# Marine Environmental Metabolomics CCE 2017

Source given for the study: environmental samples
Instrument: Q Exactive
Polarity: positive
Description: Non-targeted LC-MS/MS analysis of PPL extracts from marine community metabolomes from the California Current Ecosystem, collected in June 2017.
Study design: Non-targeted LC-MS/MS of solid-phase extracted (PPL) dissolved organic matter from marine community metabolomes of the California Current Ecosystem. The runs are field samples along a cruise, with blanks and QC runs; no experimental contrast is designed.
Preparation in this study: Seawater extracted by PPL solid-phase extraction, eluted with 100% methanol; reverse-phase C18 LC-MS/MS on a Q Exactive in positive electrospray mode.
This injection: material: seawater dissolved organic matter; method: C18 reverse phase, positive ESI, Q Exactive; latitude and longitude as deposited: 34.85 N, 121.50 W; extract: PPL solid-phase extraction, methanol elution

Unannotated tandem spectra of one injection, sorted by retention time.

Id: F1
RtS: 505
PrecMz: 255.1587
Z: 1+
peakList:
  195.1382: 100
  109.1013: 18
  139.0755: 13
  149.1327: 13
  151.1483: 12
  167.1433: 9
  255.1594: 8
  137.0962: 7
  95.0856: 6
  125.0962: 5
  191.1434: 5
  135.0805: 4
  193.1589: 4
  111.0805: 3

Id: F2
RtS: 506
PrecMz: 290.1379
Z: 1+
peakList:
  176.0708: 100
  162.0552: 45
  230.1179: 42
  290.1392: 39
  134.0602: 38
  190.0864: 14
  202.1229: 14
  136.0758: 12
  162.0915: 12
  127.0753: 9
  258.1126: 9
  113.0598: 8
  202.0869: 8
  272.1286: 7

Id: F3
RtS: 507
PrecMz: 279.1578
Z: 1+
peakList:
  279.1576: 100
  261.1488: 47
  233.1540: 41
  161.0967: 24
  107.0857: 23
  219.1383: 20
  219.0576: 18
  221.1173: 18
  145.1010: 18
  119.0855: 18
  95.0856: 17
  215.1431: 17
  159.1170: 17
  187.1479: 15

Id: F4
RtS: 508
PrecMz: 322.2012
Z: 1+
peakList:
  287.1639: 100
  305.1741: 24
  322.2018: 14
  119.0855: 9
  162.0552: 9
  187.1121: 8
  230.1179: 7
  227.1433: 7
  165.0546: 6
  190.0862: 6
  83.0494: 6
  241.1584: 6
  107.0856: 5
  269.1525: 4

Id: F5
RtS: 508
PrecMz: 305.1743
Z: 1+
peakList:
  305.1739: 100
  287.1638: 63
  107.0854: 18
  165.0552: 18
  245.1539: 17
  259.1689: 15
  227.1422: 15
  119.0857: 15
  263.1644: 14
  125.0964: 14
  187.1124: 13
  241.1588: 11
  269.1543: 11
  173.0964: 10

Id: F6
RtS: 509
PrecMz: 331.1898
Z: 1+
peakList:
  331.1890: 100
  313.1794: 28
  285.1848: 16
  271.1693: 13
  171.1175: 11
  313.1435: 10
  119.0857: 10
  159.1173: 10
  267.1738: 9
  213.1276: 9
  197.1326: 8
  308.1260: 8
  133.1014: 8
  145.1015: 8

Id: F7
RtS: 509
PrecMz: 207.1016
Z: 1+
peakList:
  189.0911: 100
  207.1016: 81
  161.0963: 15
  147.0805: 13
  119.0857: 12
  133.1012: 11
  163.0699: 11
  179.0702: 10
  105.0700: 10
  172.0751: 6
  91.0544: 6
  109.1013: 6
  122.0489: 6
  99.0078: 5

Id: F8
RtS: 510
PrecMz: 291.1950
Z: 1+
peakList:
  291.1952: 100
  83.0493: 52
  273.1846: 37
  149.1328: 36
  95.0857: 35
  273.1490: 23
  107.0854: 22
  121.1014: 19
  189.1276: 17
  245.1904: 17
  189.1638: 17
  173.1328: 16
  245.1540: 16
  231.1387: 16

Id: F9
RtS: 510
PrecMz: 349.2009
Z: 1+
peakList:
  349.1997: 100
  331.1897: 80
  285.1851: 52
  313.1795: 50
  119.0858: 35
  161.0959: 33
  107.0856: 31
  271.1678: 30
  109.1012: 30
  171.1167: 27
  121.1012: 26
  95.0856: 26
  157.1014: 26
  145.1014: 26

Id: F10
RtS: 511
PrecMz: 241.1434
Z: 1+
peakList:
  223.1331: 100
  121.1013: 37
  149.0963: 23
  107.0857: 17
  163.1118: 17
  83.0494: 17
  181.1224: 14
  93.0700: 13
  135.1169: 13
  123.0805: 13
  241.1438: 12
  167.1072: 12
  109.1013: 10
  139.1120: 9

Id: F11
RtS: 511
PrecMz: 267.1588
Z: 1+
peakList:
  165.1276: 100
  267.1581: 70
  249.1485: 59
  193.0859: 32
  103.0391: 29
  109.0649: 15
  107.0854: 14
  95.0493: 12
  147.1167: 11
  203.1436: 10
  109.1014: 10
  231.1381: 9
  121.1013: 9
  151.0756: 9

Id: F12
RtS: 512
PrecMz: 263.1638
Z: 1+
peakList:
  263.1638: 100
  161.0964: 23
  245.1534: 21
  177.1277: 18
  133.1015: 17
  119.0858: 14
  175.1121: 14
  203.1067: 13
  157.1014: 12
  203.1432: 12
  147.0806: 12
  159.1171: 11
  107.0855: 11
  185.1324: 10

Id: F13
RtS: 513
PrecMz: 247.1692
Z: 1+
peakList:
  247.1693: 100
  211.1483: 67
  155.0856: 58
  229.1588: 51
  81.0701: 50
  159.1171: 48
  131.0856: 42
  157.1014: 40
  199.1483: 39
  105.0700: 37
  169.1013: 33
  145.1012: 22
  187.1483: 22
  107.0856: 21

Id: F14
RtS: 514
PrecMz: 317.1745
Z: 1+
peakList:
  317.1741: 100
  299.1643: 26
  271.1693: 22
  187.1117: 18
  215.1076: 14
  119.0858: 13
  135.0801: 13
  145.1014: 13
  159.1170: 13
  253.1592: 13
  299.2001: 13
  261.1123: 12
  173.0964: 12
  157.1015: 11

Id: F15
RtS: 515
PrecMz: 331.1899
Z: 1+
peakList:
  331.1888: 100
  313.1791: 24
  113.0598: 21
  295.1685: 11
  285.1842: 11
  271.1699: 9
  267.1744: 9
  135.0803: 8
  225.1639: 7
  133.1012: 7
  171.1169: 7
  229.1235: 7
  107.0855: 7
  119.0854: 7

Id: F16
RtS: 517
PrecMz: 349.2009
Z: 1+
peakList:
  155.1068: 100
  113.0962: 66
  97.0650: 30
  349.1992: 26
  331.1902: 24
  285.1847: 18
  95.0857: 18
  313.1801: 13
  109.1013: 12
  121.1013: 11
  133.1013: 9
  151.0755: 8
  171.1166: 8
  257.1531: 7

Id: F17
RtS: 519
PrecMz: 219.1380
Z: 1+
peakList:
  177.0911: 100
  219.1382: 68
  164.0835: 23
  163.0756: 16
  191.1067: 10
  149.0602: 8
  159.1171: 8
  173.1325: 7
  149.0963: 6
  131.0859: 5
  159.0809: 5
  135.0804: 5
  121.0651: 5
  135.0442: 4

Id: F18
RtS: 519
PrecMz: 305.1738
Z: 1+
peakList:
  305.1746: 100
  287.1653: 48
  163.0755: 38
  259.1696: 24
  107.0855: 19
  125.0962: 16
  241.1591: 16
  287.2009: 14
  159.1170: 14
  245.1545: 14
  109.0650: 14
  171.1175: 12
  145.1015: 12
  247.1338: 11

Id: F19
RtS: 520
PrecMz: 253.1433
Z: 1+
peakList:
  235.1329: 100
  253.1429: 70
  189.1273: 21
  207.1380: 21
  193.0858: 17
  149.0964: 16
  179.0706: 16
  107.0856: 11
  147.1170: 11
  171.1167: 9
  163.1114: 9
  175.1116: 8
  217.1234: 8
  119.0857: 8

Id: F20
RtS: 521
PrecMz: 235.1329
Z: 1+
peakList:
  235.1325: 100
  175.1124: 30
  133.1012: 23
  189.1270: 20
  147.1170: 19
  217.1228: 19
  161.0963: 16
  107.0856: 15
  179.0706: 14
  119.0858: 14
  161.1326: 13
  179.1065: 12
  105.0699: 11
  217.1578: 10

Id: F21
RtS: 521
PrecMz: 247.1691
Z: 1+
peakList:
  201.1275: 100
  109.0283: 87
  159.1171: 68
  247.1696: 67
  229.1219: 64
  124.0871: 62
  119.0855: 61
  173.1324: 54
  219.1384: 48
  229.1587: 39
  157.1013: 39
  175.1479: 38
  187.1475: 37
  145.1016: 37

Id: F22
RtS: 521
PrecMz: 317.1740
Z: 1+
peakList:
  317.1732: 100
  299.1638: 18
  271.1696: 15
  171.1171: 11
  299.2004: 11
  107.0856: 10
  133.1013: 9
  211.1487: 9
  81.0701: 9
  145.1017: 8
  119.0858: 7
  187.1120: 7
  229.1576: 7
  215.1064: 7

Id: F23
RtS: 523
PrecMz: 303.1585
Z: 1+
peakList:
  303.1584: 100
  245.1173: 68
  203.1069: 29
  261.1484: 17
  201.0910: 16
  202.0986: 15
  227.1072: 15
  243.1381: 12
  83.0856: 7
  161.0963: 7
  161.0601: 7
  175.1120: 6
  107.0858: 6
  177.0547: 6

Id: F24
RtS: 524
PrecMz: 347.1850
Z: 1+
peakList:
  347.1842: 100
  329.1745: 29
  301.1799: 25
  283.1690: 19
  287.1625: 18
  193.0865: 16
  311.1635: 16
  315.1561: 13
  149.0964: 13
  119.0859: 12
  329.2114: 11
  157.1017: 11
  171.1169: 11
  107.0856: 11

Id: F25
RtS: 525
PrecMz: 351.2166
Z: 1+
peakList:
  287.2004: 100
  167.1067: 75
  107.0856: 50
  333.2053: 44
  333.2384: 39
  351.2203: 37
  332.7363: 37
  243.2110: 36
  109.1014: 31
  235.1318: 30
  95.0856: 28
  315.1954: 28
  155.1069: 23
  159.1173: 23

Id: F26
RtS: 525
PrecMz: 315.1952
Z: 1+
peakList:
  315.1946: 100
  297.1842: 24
  251.1793: 5
  159.1176: 4
  133.1007: 3
  269.1898: 3
  145.1011: 3
  121.1010: 2
  119.0854: 2
  107.0856: 2
  209.1329: 2
  195.1168: 2
  255.1381: 2
  171.1166: 2

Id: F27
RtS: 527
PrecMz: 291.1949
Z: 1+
peakList:
  291.1949: 100
  273.1848: 64
  215.1430: 36
  109.0649: 34
  177.0908: 30
  173.1328: 29
  97.0649: 25
  233.1542: 22
  111.0803: 19
  121.1013: 18
  149.0968: 18
  131.0857: 16
  119.0858: 15
  255.1743: 15

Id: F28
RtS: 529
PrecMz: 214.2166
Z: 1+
peakList:
  214.2168: 100
  95.0856: 20
  81.0701: 13
  109.1014: 9
  83.0857: 8
  97.1012: 6
  196.2064: 4
  123.1168: 4
  149.9405: 2
  141.0004: 2
  197.1906: 1
  95.0495: 1
  79.0544: 1
  137.1326: 1

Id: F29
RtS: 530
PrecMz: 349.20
peakList:
  257.1535: 100
  349.2013: 91
  331.1903: 70
  285.1843: 70
  219.1016: 63
  275.1633: 48
  313.1797: 47
  193.0861: 47
  203.1067: 46
  211.1484: 40
  221.1171: 39
  303.1948: 36
  269.1899: 34
  261.1490: 32

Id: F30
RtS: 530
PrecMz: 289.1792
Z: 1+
peakList:
  289.1791: 100
  271.1689: 28
  243.1746: 14
  231.1384: 13
  229.1586: 12
  145.1012: 12
  135.0805: 12
  90.9767: 12
  173.0963: 11
  159.1172: 11
  185.1325: 11
  107.0492: 11
  157.1017: 10
  189.1279: 10

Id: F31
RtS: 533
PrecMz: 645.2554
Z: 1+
peakList:
  269.1283: 100
  385.1032: 19
  241.1337: 13
  287.1388: 12
  325.0823: 10
  243.1494: 8
  422.2071: 6
  241.0971: 5
  403.1136: 5
  359.1244: 5
  326.0891: 5
  267.0746: 4
  339.0983: 3
  180.0653: 3

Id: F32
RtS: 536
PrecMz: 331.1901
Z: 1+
peakList:
  331.1886: 100
  313.1795: 24
  109.1014: 21
  111.1171: 16
  159.0806: 15
  285.1840: 14
  267.1746: 13
  269.1898: 11
  107.0856: 11
  185.0962: 10
  271.1685: 8
  203.0699: 7
  225.1637: 7
  159.1165: 7

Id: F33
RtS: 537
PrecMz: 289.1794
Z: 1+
peakList:
  289.1795: 100
  271.1689: 64
  149.0598: 38
  109.0649: 18
  229.1595: 17
  191.1069: 15
  243.1742: 15
  90.9766: 14
  121.1012: 14
  159.1168: 13
  149.0961: 12
  133.1013: 12
  119.0857: 12
  151.0755: 11

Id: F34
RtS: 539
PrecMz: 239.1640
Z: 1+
peakList:
  239.1640: 100
  193.1224: 41
  137.0961: 38
  221.1541: 36
  85.0649: 33
  109.0648: 18
  179.1065: 16
  151.0754: 12
  85.0285: 9
  109.1012: 7
  161.0962: 7
  221.1166: 7
  151.1116: 6
  121.1011: 6

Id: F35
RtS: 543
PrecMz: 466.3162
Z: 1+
peakList:
  430.2957: 100
  109.1013: 90
  135.1169: 78
  161.1325: 64
  159.1169: 62
  121.1012: 59
  147.1169: 58
  187.1484: 58
  448.3050: 58
  173.1325: 51
  107.0856: 49
  106.0499: 49
  133.1012: 48
  95.0856: 43

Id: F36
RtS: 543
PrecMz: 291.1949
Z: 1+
peakList:
  273.1848: 100
  291.1948: 46
  231.1745: 31
  255.1743: 15
  229.1588: 14
  175.1119: 12
  213.1635: 11
  203.1432: 10
  133.1028: 10
  211.1483: 8
  171.1168: 8
  231.1399: 7
  215.1437: 6
  189.1275: 5

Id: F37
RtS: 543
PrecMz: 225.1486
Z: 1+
peakList:
  99.0805: 100
  99.0441: 73
  225.1485: 61
  127.1118: 57
  126.1040: 56
  123.0805: 45
  207.1381: 40
  85.0649: 24
  97.1013: 21
  95.0856: 18
  121.1012: 16
  109.1012: 15
  125.0962: 15
  165.1275: 14

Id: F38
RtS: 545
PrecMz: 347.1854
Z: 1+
peakList:
  347.1845: 100
  301.1791: 38
  255.1747: 37
  283.1693: 29
  183.1172: 24
  159.1170: 16
  239.1802: 16
  329.1741: 15
  171.1172: 13
  231.1022: 12
  185.0963: 12
  213.1278: 10
  199.1122: 10
  187.1123: 9

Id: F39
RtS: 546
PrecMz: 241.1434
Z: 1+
peakList:
  223.1331: 100
  121.1011: 35
  149.0963: 20
  107.0856: 19
  83.0493: 16
  163.1116: 14
  135.1167: 14
  223.1659: 12
  181.1221: 12
  123.0806: 10
  151.0757: 10
  125.0963: 9
  241.1431: 9
  93.0697: 8

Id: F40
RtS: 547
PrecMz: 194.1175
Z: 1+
peakList:
  194.1177: 100
  135.0441: 45
  177.1151: 6
  107.0493: 4
  176.1067: 2
  162.0917: 2
  149.0599: 1

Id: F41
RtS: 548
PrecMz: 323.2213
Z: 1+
peakList:
  133.1013: 100
  213.1639: 89
  231.1745: 87
  147.1169: 71
  121.1013: 65
  323.2211: 55
  135.1169: 43
  119.0857: 38
  91.0543: 37
  93.0700: 36
  171.1169: 33
  105.0700: 33
  131.0857: 29
  81.0701: 29

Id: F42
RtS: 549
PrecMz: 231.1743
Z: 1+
peakList:
  231.1745: 100
  213.1639: 48
  147.1170: 28
  133.1014: 24
  105.0699: 19
  131.0854: 16
  171.1169: 13
  145.1015: 13
  91.0543: 12
  119.0855: 12
  185.1322: 10
  157.1014: 10
  143.0856: 8
  187.1483: 7

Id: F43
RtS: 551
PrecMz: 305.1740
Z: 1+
peakList:
  305.1730: 100
  287.1640: 74
  205.1226: 52
  245.1546: 50
  109.0648: 46
  121.1013: 35
  107.0858: 29
  95.0855: 29
  259.1693: 29
  241.1584: 27
  151.0757: 26
  145.1013: 26
  287.2000: 24
  133.1013: 23

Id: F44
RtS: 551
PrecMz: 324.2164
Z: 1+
peakList:
  155.1068: 100
  113.0961: 22
  97.0649: 10
  231.1382: 9
  249.1485: 9
  151.0755: 8
  205.1224: 6
  109.0648: 5
  95.0855: 5
  151.1117: 2
  307.1898: 2

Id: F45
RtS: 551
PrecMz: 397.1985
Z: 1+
peakList:
  397.1989: 100
  353.2091: 41
  379.3134: 18
  177.0893: 5
  243.0993: 3
  305.1368: 2
  145.1014: 2
  261.1457: 2
  109.1010: 2
  123.0804: 1
  339.1582: 1
  205.1233: 1
  311.1621: 1
  121.1008: 1

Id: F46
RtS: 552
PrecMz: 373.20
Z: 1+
peakList:
  373.1988: 100
  327.1949: 30
  109.0650: 20
  355.1895: 12
  309.1830: 12
  267.1738: 12
  241.1584: 9
  123.0804: 9
  281.1896: 8
  187.1119: 8
  105.0697: 8
  299.2002: 7
  107.0855: 7
  119.0854: 7

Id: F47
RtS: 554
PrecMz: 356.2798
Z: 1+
peakList:
  109.0648: 100
  82.0653: 15
  112.0757: 9
  94.0653: 7
  149.0959: 7
  80.0498: 7
  113.0597: 7
  96.0808: 6
  145.1008: 5
  107.0854: 3
  119.0857: 3
  146.0967: 3
  222.1488: 3
  315.1566: 3

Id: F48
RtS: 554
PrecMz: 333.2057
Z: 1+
peakList:
  333.2054: 100
  315.1951: 20
  273.1844: 10
  145.1010: 9
  159.1167: 9
  297.1838: 8
  107.0855: 8
  171.1167: 8
  277.1438: 7
  287.2004: 7
  217.1230: 7
  157.1014: 6
  173.1327: 6
  119.0856: 6

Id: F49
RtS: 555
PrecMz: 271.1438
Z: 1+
peakList:
  271.1437: 100
  226.1228: 76
  243.1495: 40
  228.1256: 36
  211.0980: 18
  256.1201: 14
  108.0807: 11
  253.1330: 10
  215.1544: 9
  198.1280: 9
  197.0830: 9
  183.1174: 7
  157.1010: 6
  229.1583: 5

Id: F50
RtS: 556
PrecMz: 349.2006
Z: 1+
peakList:
  349.2007: 100
  331.1904: 70
  303.1953: 66
  257.1537: 55
  285.1841: 51
  107.0853: 51
  171.1170: 37
  313.1799: 35
  219.1017: 33
  133.1014: 30
  145.1013: 29
  159.1169: 29
  95.0855: 27
  197.1326: 27

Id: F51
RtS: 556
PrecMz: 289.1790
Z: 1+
peakList:
  289.1789: 100
  271.1683: 43
  151.0757: 23
  243.1750: 22
  109.0648: 20
  145.1012: 19
  229.1588: 17
  159.1167: 15
  133.1012: 15
  173.0963: 14
  90.9768: 14
  187.1115: 13
  109.1012: 13
  107.0855: 12

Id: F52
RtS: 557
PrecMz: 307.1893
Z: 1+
peakList:
  307.1891: 100
  289.1791: 34
  271.1688: 16
  261.1850: 15
  231.1381: 14
  123.1170: 12
  121.1012: 12
  133.1012: 11
  159.1169: 10
  107.0853: 10
  243.1744: 10
  123.0805: 10
  249.1482: 9
  95.0855: 9

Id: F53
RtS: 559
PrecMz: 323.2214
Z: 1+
peakList:
  231.1740: 100
  133.1012: 93
  121.1013: 84
  323.2210: 67
  147.1171: 65
  119.0859: 62
  213.1639: 60
  305.1738: 58
  95.0855: 56
  105.0697: 55
  81.0702: 51
  157.1008: 51
  107.0854: 49
  135.1172: 47

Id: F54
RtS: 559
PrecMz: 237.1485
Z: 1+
peakList:
  113.0233: 100
  237.1478: 19
  121.1012: 18
  125.1325: 14
  219.1381: 13
  85.0285: 11
  173.1326: 7
  83.0857: 7
  201.1269: 5
  95.0854: 4
  137.0598: 4
  109.1013: 3
  131.0337: 3
  159.1164: 3

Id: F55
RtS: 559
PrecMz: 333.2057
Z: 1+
peakList:
  333.2057: 100
  277.1432: 13
  315.1951: 11
  217.1226: 10
  273.1845: 9
  157.1014: 8
  213.1638: 7
  171.1169: 7
  259.1328: 7
  173.1326: 6
  159.1171: 6
  107.0856: 5
  185.1327: 5
  133.1012: 5

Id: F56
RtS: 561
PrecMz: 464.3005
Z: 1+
peakList:
  109.1013: 100
  135.1169: 85
  151.1119: 75
  121.1013: 73
  428.2799: 72
  106.0500: 62
  107.0857: 56
  185.1327: 53
  446.2905: 53
  159.1171: 52
  171.1169: 50
  147.1169: 40
  173.1328: 39
  133.1013: 39

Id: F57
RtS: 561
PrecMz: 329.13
peakList:
  268.1205: 100
  98.9842: 35
  238.1108: 29
  239.1183: 18
  238.0915: 14
  259.1157: 13
  231.1018: 12
  224.0947: 12
  253.1139: 11
  277.1255: 10
  245.0978: 8
  311.1640: 7
  269.1110: 6
  245.1196: 5

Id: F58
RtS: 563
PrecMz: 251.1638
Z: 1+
peakList:
  233.1539: 100
  109.1013: 53
  151.0755: 18
  123.1169: 17
  95.0856: 13
  215.1434: 12
  177.0911: 12
  189.1638: 11
  119.0857: 10
  187.1483: 9
  133.1012: 9
  105.0700: 8
  81.0701: 6
  165.0912: 6

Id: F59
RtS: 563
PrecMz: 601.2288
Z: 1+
peakList:
  557.2404: 100
  601.2255: 33
  521.2175: 20
  513.2496: 7
  539.2279: 5
  297.1242: 4
  484.2213: 4
  135.0805: 3
  439.2156: 3
  495.2448: 3
  515.2538: 3
  148.1659: 3
  149.0963: 3
  105.0206: 3

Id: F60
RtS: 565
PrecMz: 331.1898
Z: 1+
peakList:
  331.1890: 100
  313.1790: 22
  285.1848: 15
  193.0861: 13
  119.0856: 12
  271.1688: 11
  107.0857: 11
  185.1322: 10
  171.1169: 9
  295.1691: 9
  267.1745: 9
  121.1012: 9
  93.0700: 9
  105.0702: 9

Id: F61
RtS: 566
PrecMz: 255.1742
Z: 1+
peakList:
  255.1748: 100
  197.1325: 63
  213.1640: 29
  169.1011: 23
  171.1174: 19
  212.1558: 18
  107.0859: 18
  211.1476: 18
  143.0860: 17
  135.0806: 17
  119.0856: 15
  173.0992: 14
  157.1013: 14
  182.1092: 14

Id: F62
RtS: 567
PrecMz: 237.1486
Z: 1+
peakList:
  219.1383: 100
  161.1326: 100
  159.1170: 94
  205.1226: 83
  237.1481: 45
  191.1432: 30
  177.1277: 27
  133.1013: 23
  119.0857: 22
  173.1326: 20
  187.1118: 19
  131.0856: 19
  121.1013: 18
  105.0700: 16

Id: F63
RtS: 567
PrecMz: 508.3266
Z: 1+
peakList:
  104.1070: 100
  508.3279: 75
  132.1020: 23
  178.1075: 6
  86.0965: 4

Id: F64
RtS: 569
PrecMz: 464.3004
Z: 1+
peakList:
  109.1012: 100
  135.1169: 91
  428.2797: 88
  151.1118: 77
  121.1012: 74
  446.2903: 64
  159.1170: 59
  107.0855: 58
  106.0499: 55
  171.1169: 53
  185.1325: 53
  147.1169: 43
  173.1326: 40
  133.1012: 39

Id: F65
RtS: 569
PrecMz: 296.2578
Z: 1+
peakList:
  278.2477: 100
  81.0701: 26
  95.0856: 22
  121.1013: 20
  86.0603: 17
  107.0856: 17
  82.0653: 16
  93.0699: 15
  109.1012: 15
  248.2379: 11
  79.0545: 11
  260.2376: 9
  80.0497: 9
  135.1171: 8

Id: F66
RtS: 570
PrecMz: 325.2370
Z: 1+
peakList:
  215.1799: 100
  135.1169: 88
  233.1903: 76
  81.0701: 65
  93.0700: 62
  121.1013: 61
  149.1327: 56
  107.0856: 49
  95.0856: 47
  79.0544: 38
  159.1173: 34
  109.1013: 33
  145.1013: 29
  173.1327: 28

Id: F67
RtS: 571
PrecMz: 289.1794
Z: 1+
peakList:
  289.1791: 100
  231.1386: 42
  271.1693: 37
  175.0755: 29
  171.1168: 28
  151.0757: 28
  107.0854: 21
  229.1591: 18
  119.0857: 18
  187.1118: 18
  243.1742: 16
  95.0857: 16
  109.1014: 15
  159.1173: 15

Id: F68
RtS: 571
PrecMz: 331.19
peakList:
  331.1883: 100
  95.0857: 18
  313.1791: 16
  143.0855: 12
  151.0754: 11
  81.0701: 10
  129.0701: 10
  109.1012: 10
  183.1172: 10
  145.1013: 9
  159.1180: 9
  239.1801: 8
  285.1848: 8
  93.0698: 8

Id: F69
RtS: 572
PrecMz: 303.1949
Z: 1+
peakList:
  303.1949: 100
  151.0756: 28
  123.0806: 19
  179.1070: 14
  285.1849: 13
  207.1380: 12
  95.0855: 12
  107.0856: 11
  133.1015: 10
  161.0964: 10
  189.1277: 9
  159.1174: 8
  95.0491: 7
  145.1013: 7

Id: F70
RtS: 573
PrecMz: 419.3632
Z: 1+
peakList:
  384.3264: 100
  105.0700: 73
  131.0856: 36
  117.0698: 26
  401.3539: 26
  145.1010: 14
  81.0702: 11
  355.3000: 10
  173.1325: 9
  95.0856: 9
  119.0859: 8
  133.1014: 8
  159.1169: 8
  107.0856: 5

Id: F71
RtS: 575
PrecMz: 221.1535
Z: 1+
peakList:
  221.1539: 100
  161.1326: 34
  133.1013: 11
  151.0756: 6
  119.0857: 5
  175.1482: 4
  179.1432: 3
  203.1431: 3
  163.1122: 3
  121.1013: 3
  175.1118: 3
  145.1011: 2
  105.0700: 2
  185.1330: 2

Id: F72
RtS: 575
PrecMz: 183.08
peakList:
  105.0336: 100
  113.9638: 72
  131.9744: 42
  183.0806: 26
  159.9693: 17
  141.9587: 10
  90.9477: 6
  154.9904: 5
  95.0492: 5
  118.9675: 2
  108.9583: 2

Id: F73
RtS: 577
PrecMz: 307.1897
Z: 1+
peakList:
  289.1793: 100
  167.0705: 98
  307.1891: 95
  121.1012: 40
  261.1849: 26
  271.1691: 26
  95.0854: 24
  243.1748: 23
  133.1013: 20
  173.1328: 19
  205.1225: 19
  109.1013: 19
  107.0855: 18
  247.1686: 17

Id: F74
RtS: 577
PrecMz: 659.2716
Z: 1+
peakList:
  269.1285: 100
  399.1195: 20
  339.0998: 19
  241.1332: 9
  287.1384: 8
  659.2704: 7
  422.2094: 7
  373.1397: 7
  243.1504: 6
  206.0451: 5
  220.0603: 3
  326.0901: 3
  313.1179: 3
  241.0977: 2

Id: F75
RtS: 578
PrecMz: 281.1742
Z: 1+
peakList:
  147.0802: 100
  165.0916: 80
  263.1644: 79
  95.0858: 60
  107.0857: 47
  119.0857: 46
  235.1699: 45
  155.0859: 42
  133.1015: 40
  237.1635: 37
  217.1586: 36
  81.0701: 36
  197.0961: 35
  135.0810: 35

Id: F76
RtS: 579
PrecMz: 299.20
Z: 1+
peakList:
  299.2013: 100
  81.0700: 41
  129.0699: 33
  239.1793: 33
  143.0858: 30
  281.1894: 22
  95.0856: 22
  171.1171: 21
  169.1014: 21
  263.1797: 20
  183.1169: 20
  155.0856: 20
  91.0543: 20
  157.1012: 18

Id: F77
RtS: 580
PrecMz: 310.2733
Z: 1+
peakList:
  81.0701: 100
  292.2631: 60
  95.0856: 53
  86.0602: 52
  109.1013: 21
  133.1011: 19
  79.0544: 19
  131.0858: 17
  93.0700: 16
  274.2528: 16
  135.1169: 16
  123.1169: 15
  105.0700: 14
  121.1014: 14

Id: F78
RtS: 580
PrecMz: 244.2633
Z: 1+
peakList:
  226.2533: 100
  244.2637: 12
  83.0857: 11
  97.1013: 8

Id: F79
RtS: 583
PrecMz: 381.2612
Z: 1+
peakList:
  381.2615: 100
  145.0429: 4
  127.0367: 3
  171.0629: 3
  129.0517: 2
  321.2398: 2
  353.2091: 2
  177.0893: 2
  319.2257: 1
  363.3187: 1
  227.1051: 1
  277.2123: 1

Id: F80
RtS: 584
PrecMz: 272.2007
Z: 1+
peakList:
  272.2007: 100
  214.1591: 31
  174.1278: 20
  199.1356: 13
  215.1672: 6
  158.0964: 1
  200.1443: 1
  172.1122: 1
  237.1856: 1

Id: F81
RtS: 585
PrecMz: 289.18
peakList:
  289.1797: 100
  231.1385: 23
  271.1692: 21
  155.0704: 15
  229.1592: 15
  171.1170: 13
  189.1277: 12
  159.1171: 12
  145.1015: 12
  119.0858: 11
  195.1015: 10
  173.0964: 10
  109.1011: 10
  243.1743: 10

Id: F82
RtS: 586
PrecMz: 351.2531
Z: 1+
peakList:
  259.2057: 100
  351.2536: 85
  161.1327: 79
  241.1954: 77
  175.1483: 53
  95.0857: 44
  147.1170: 41
  105.0700: 41
  121.1014: 39
  119.0857: 39
  133.1013: 36
  93.0700: 34
  171.1172: 34
  107.0856: 33

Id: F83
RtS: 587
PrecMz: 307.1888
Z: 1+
peakList:
  307.1883: 100
  261.1848: 27
  155.1069: 14
  289.1802: 14
  113.0961: 12
  95.0857: 8
  97.0649: 7
  185.1329: 6
  85.0648: 6
  119.0856: 5
  249.1489: 5
  159.1171: 5
  109.0649: 4
  173.1333: 4

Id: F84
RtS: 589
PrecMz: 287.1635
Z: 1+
peakList:
  287.1633: 100
  185.1322: 27
  269.1542: 24
  107.0857: 24
  159.1170: 24
  269.1897: 23
  119.0856: 22
  161.0603: 21
  95.0856: 19
  171.0809: 17
  145.1013: 17
  241.1583: 17
  227.1431: 16
  81.0701: 16

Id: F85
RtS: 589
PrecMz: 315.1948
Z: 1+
peakList:
  315.1947: 100
  297.1851: 21
  269.1902: 12
  119.0857: 11
  95.0856: 10
  107.0857: 9
  81.0702: 8
  121.1012: 8
  135.0807: 8
  255.1753: 8
  171.1169: 7
  109.1013: 7
  91.0544: 7
  297.1530: 4

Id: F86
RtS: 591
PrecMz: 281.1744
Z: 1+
peakList:
  263.1638: 100
  281.1741: 99
  193.0859: 28
  179.0706: 21
  133.0650: 20
  235.1692: 19
  95.0855: 18
  107.0856: 15
  199.1480: 14
  175.1481: 14
  119.0853: 13
  217.1583: 13
  161.0956: 12
  121.1010: 12

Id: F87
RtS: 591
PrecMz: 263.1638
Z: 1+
peakList:
  263.1641: 100
  161.0963: 37
  245.1538: 31
  179.1069: 16
  85.0649: 15
  203.1431: 14
  217.1594: 10
  133.1012: 10
  199.1481: 8
  119.0855: 8
  107.0856: 7
  95.0856: 7
  227.1429: 7
  219.1389: 7

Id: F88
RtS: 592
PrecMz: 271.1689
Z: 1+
peakList:
  271.1689: 100
  173.0962: 49
  171.1169: 41
  185.1326: 39
  83.0493: 31
  161.0962: 29
  187.1119: 25
  183.1168: 18
  253.1584: 16
  169.1015: 13
  225.1639: 12
  111.0805: 12
  211.1485: 10
  157.1015: 8

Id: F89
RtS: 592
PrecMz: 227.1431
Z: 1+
peakList:
  227.1434: 100
  121.0649: 73
  147.0806: 43
  171.0805: 32
  81.0701: 21
  119.0857: 18
  185.0964: 18
  95.0856: 17
  159.0808: 15
  93.0700: 14
  199.1119: 13
  90.9767: 11
  135.0804: 9
  107.0855: 6

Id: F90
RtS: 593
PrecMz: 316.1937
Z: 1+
peakList:
  169.1047: 100
  215.1104: 99
  232.1368: 52
  186.1312: 29
  270.1883: 13
  135.1168: 11
  127.0578: 9
  157.1048: 7
  102.0914: 6
  316.1948: 5
  113.0419: 5
  187.1148: 4
  85.0649: 4
  181.1223: 3

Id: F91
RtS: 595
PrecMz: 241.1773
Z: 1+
peakList:
  241.1777: 100
  121.1013: 16
  95.0856: 15
  173.1004: 15
  177.0915: 14
  105.0701: 14
  107.0858: 14
  81.0699: 13
  171.1163: 12
  223.1322: 11
  93.0697: 11
  83.0858: 11
  97.0649: 11
  223.1689: 10
